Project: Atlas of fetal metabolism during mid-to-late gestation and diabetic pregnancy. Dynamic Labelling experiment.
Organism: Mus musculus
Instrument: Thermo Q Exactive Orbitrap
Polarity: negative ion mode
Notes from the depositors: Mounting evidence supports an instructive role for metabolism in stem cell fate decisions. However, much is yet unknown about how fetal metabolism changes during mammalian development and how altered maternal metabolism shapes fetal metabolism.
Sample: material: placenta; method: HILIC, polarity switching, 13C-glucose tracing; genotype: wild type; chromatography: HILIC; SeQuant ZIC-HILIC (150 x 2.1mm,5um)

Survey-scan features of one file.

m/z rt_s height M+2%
316.0428 532 4.0e4 -
370.0298 532 3.8e4 -
323.0608 532 3.6e4 -
236.0223 532 3.5e4 -
277.1833 532 3.1e4 -
263.9413 532 3.0e4 -
281.0869 532 2.9e4 -
847.2585 532 2.8e4 -
167.0005 532 2.6e4 -
215.0550 532 2.4e4 -
186.1123 532 1.9e4 -
311.1678 532 1.7e4 -
321.0624 536 2.0e5 -
140.9159 536 1.8e5 -
379.0064 536 1.7e5 -
279.9440 536 1.7e5 -
234.9126 536 1.4e5 -
302.0637 536 1.3e5 -
420.9627 536 1.2e5 -
661.0436 536 1.2e5 -
326.9876 536 1.1e5 -
520.0249 536 1.1e5 -
445.0155 536 8.5e4 -
422.9707 536 8.1e4 -
371.1116 536 7.4e4 -
163.0234 536 6.0e4 -
210.0066 536 5.1e4 -
415.1015 536 4.4e4 -
303.0936 536 4.2e4 -
605.1918 536 3.9e4 -
415.1587 536 3.7e4 -
275.9436 536 3.4e4 -
317.0267 536 3.0e4 -
335.9646 539 1.9e5 -
377.9204 539 1.4e5 -
618.0015 539 1.2e5 -
476.9832 539 1.0e5 -
498.9650 539 8.4e4 -
715.9786 539 8.2e4 -
574.9598 539 7.0e4 -
737.9606 539 5.5e4 -
520.9467 539 4.4e4 -
500.9274 539 3.9e4 -
400.0406 539 3.9e4 -
308.0839 539 2.3e4 -
455.9231 542 1.0e5 -
372.1163 542 9.8e4 -
379.9281 542 7.1e4 -
596.9413 542 6.3e4 -
694.9181 542 6.0e4 -
399.9022 542 4.7e4 -
296.1217 542 4.7e4 -
420.0201 542 4.4e4 -
221.0590 542 3.7e4 -
497.8792 542 3.3e4 -
159.0091 542 2.8e4 -
403.9164 542 2.6e4 -
373.9204 542 2.5e4 -
319.0358 542 2.4e4 -
132.9956 542 2.2e4 -
137.0230 542 2.2e4 -
323.9509 542 2.1e4 -
610.1636 545 1.6e5 -
274.0246 545 1.3e5 -
316.9532 545 1.1e5 -
254.9358 545 8.5e4 -
401.0281 545 8.2e4 -
433.9410 545 8.1e4 -
457.8864 545 8.1e4 -
237.9798 545 8.0e4 -
118.0122 545 5.5e4 -
553.8995 545 5.5e4 -
117.0067 545 5.4e4 -
477.9047 545 4.7e4 -
531.9174 545 4.6e4 -
272.9465 545 4.1e4 -
336.0606 545 3.9e4 -
318.8756 545 3.9e4 -
267.0075 545 3.7e4 -
166.9736 545 3.5e4 -
315.9566 545 2.4e4 -
230.9901 545 2.4e4 -
237.9013 545 2.2e4 -
220.8826 549 2.2e5 -
308.0565 549 2.0e5 -
262.0317 549 2.0e5 13
158.9239 549 2.0e5 -
414.8447 549 1.8e5 -
412.8808 549 1.5e5 -
178.8830 549 1.4e5 -
336.8862 549 1.2e5 -
314.8792 549 8.8e4 -
512.8205 549 8.3e4 -
98.9724 549 7.7e4 -
356.8603 549 7.6e4 -
434.8625 549 7.5e4 -
436.8262 549 6.8e4 -
261.0372 549 6.8e4 -
480.9803 549 6.7e4 -
296.8684 549 6.2e4 -
390.8993 549 6.1e4 -
238.8932 549 5.2e4 -
454.8367 549 4.7e4 -
330.8782 549 4.3e4 -
232.9012 549 4.2e4 -
269.0535 549 3.7e4 -
202.8719 549 3.5e4 -
394.8447 549 3.3e4 -
178.9388 549 3.2e4 -
255.9119 549 3.1e4 -
363.0183 549 3.0e4 -
537.0399 549 2.8e4 -
360.8748 549 2.7e4 -
380.9437 549 2.6e4 -
454.9749 549 2.5e4 -
456.8446 549 2.0e4 -
378.9800 552 1.0e5 -
298.0451 552 8.9e4 -
493.9984 552 7.2e4 -
387.1163 552 6.9e4 -
782.1412 552 6.5e4 -
476.9565 552 6.0e4 -
96.9717 552 5.3e4 -
396.0219 552 5.1e4 -
404.0587 552 4.3e4 -
171.9993 552 4.1e4 -
276.8943 552 3.9e4 -
341.0872 552 3.5e4 -
280.9087 552 3.2e4 -
260.1241 552 3.1e4 -
428.0144 552 2.1e4 -
117.0090 555 2.2e5 -
308.9911 555 1.0e5 -
72.9917 555 1.0e5 -
252.9723 555 8.8e4 -
118.9501 555 8.1e4 -
475.0284 555 7.4e4 -
277.0362 555 6.7e4 -
203.0661 555 5.5e4 -
326.9725 555 5.0e4 -
304.9905 555 4.9e4 -
519.0504 555 4.6e4 -
549.0608 555 4.0e4 -
662.9870 555 2.6e4 -
138.0546 555 2.1e4 -
387.0087 558 1.4e5 -
292.0423 558 1.4e5 -
236.9870 558 1.3e5 -
228.9954 558 8.7e4 -
293.0457 558 7.7e4 -
314.9644 558 7.7e4 -
408.9905 558 6.9e4 -
135.0226 558 5.9e4 -
157.0104 558 5.5e4 -
582.1200 558 4.3e4 -
727.1092 558 3.9e4 -
235.9905 558 3.4e4 -
348.9542 558 2.7e4 -
260.8915 558 2.1e4 -
335.1563 562 1.4e5 -
279.5657 562 1.1e5 -
377.0114 562 8.3e4 -
405.1266 562 5.3e4 -
215.1138 562 5.2e4 -
306.0828 562 3.2e4 -
446.9754 562 3.1e4 -
456.0203 562 3.0e4 -
153.9882 562 3.0e4 -
217.9730 562 2.8e4 -
367.0089 562 2.8e4 -
114.9346 562 2.5e4 -
358.8860 562 2.1e4 -
122.0234 562 1.5e4 -
184.0602 562 1.5e4 -
763.1891 565 1.8e5 -
187.1075 565 1.7e5 -
189.0504 565 1.7e5 -
497.0533 565 1.1e5 -
338.9874 565 8.9e4 -
313.1704 565 6.5e4 -
285.0485 565 6.1e4 -
505.0389 565 6.0e4 -
486.0307 565 5.7e4 -
263.1604 565 4.9e4 -
444.0898 565 4.4e4 -
293.1348 565 3.9e4 -
587.1811 565 2.7e4 -
189.1143 565 2.6e4 -
861.1654 565 2.2e4 -
806.2313 565 2.1e4 -
152.9943 565 2.1e4 -
453.0737 565 2.0e4 -
308.0979 565 1.9e4 -
82.0284 565 1.4e4 -
328.9362 568 1.9e5 -
319.0426 568 1.8e5 -
75.0073 568 1.6e5 -
390.9533 568 1.6e5 -
310.9875 568 9.2e4 -
506.0174 568 9.1e4 -
